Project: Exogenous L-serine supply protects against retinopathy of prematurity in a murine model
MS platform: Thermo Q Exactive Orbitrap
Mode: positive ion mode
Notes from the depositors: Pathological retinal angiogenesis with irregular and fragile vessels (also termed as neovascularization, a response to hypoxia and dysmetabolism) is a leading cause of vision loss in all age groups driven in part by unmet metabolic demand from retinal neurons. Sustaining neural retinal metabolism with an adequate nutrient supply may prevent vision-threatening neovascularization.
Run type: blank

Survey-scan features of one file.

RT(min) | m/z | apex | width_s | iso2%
0.16 | 171.148 | 5.6e5 | 18 | -
0.16 | 199.180 | 2.3e5 | 11 | -
0.16 | 123.055 | 1.9e5 | 14 | -
0.16 | 87.044 | 1.5e5 | 7 | -
0.16 | 310.258 | 1.1e5 | 17 | -
0.19 | 354.284 | 1.9e6 | 48 | 1
0.19 | 233.914 | 7.9e5 | 162 | 90
0.19 | 102.092 | 1.2e5 | 24 | -
0.19 | 105.953 | 6.1e4 | 15 | -
0.22 | 237.910 | 1.4e5 | 162 | -
0.22 | 103.955 | 1.4e5 | 17 | -
0.48 | 103.955 | 1.3e5 | 7 | -
0.50 | 105.954 | 5.3e4 | 17 | -
0.55 | 103.955 | 1.4e5 | 5 | -
0.59 | 349.073 | 5.4e4 | 172 | -
0.83 | 105.954 | 5.9e4 | 15 | -
0.94 | 105.953 | 5.8e4 | 25 | -
1.07 | 103.955 | 1.5e5 | 34 | -
1.23 | 151.097 | 5.3e4 | 5 | -
1.36 | 103.955 | 1.6e5 | 15 | -
1.40 | 98.072 | 6.8e5 | 5 | -
1.40 | 101.071 | 3.2e5 | 5 | -
1.40 | 112.087 | 2.3e5 | 5 | -
1.40 | 110.071 | 2.3e5 | 5 | -
1.40 | 73.077 | 2.2e5 | 5 | -
1.40 | 140.081 | 2.1e5 | 5 | -
1.40 | 122.071 | 2.1e5 | 5 | -
1.40 | 137.082 | 1.8e5 | 5 | -
1.40 | 84.056 | 1.7e5 | 5 | -
1.40 | 75.056 | 1.2e5 | 5 | -
1.40 | 87.056 | 9.4e4 | 5 | -
1.40 | 126.066 | 8.7e4 | 5 | -
1.40 | 136.087 | 8.7e4 | 5 | -
1.40 | 128.082 | 8.1e4 | 5 | -
1.40 | 117.066 | 8.0e4 | 5 | -
1.40 | 151.097 | 7.4e4 | 5 | -
1.40 | 154.097 | 7.3e4 | 5 | -
1.40 | 102.066 | 6.3e4 | 5 | -
1.40 | 155.092 | 5.3e4 | 7 | -
1.50 | 105.953 | 6.2e4 | 17 | -
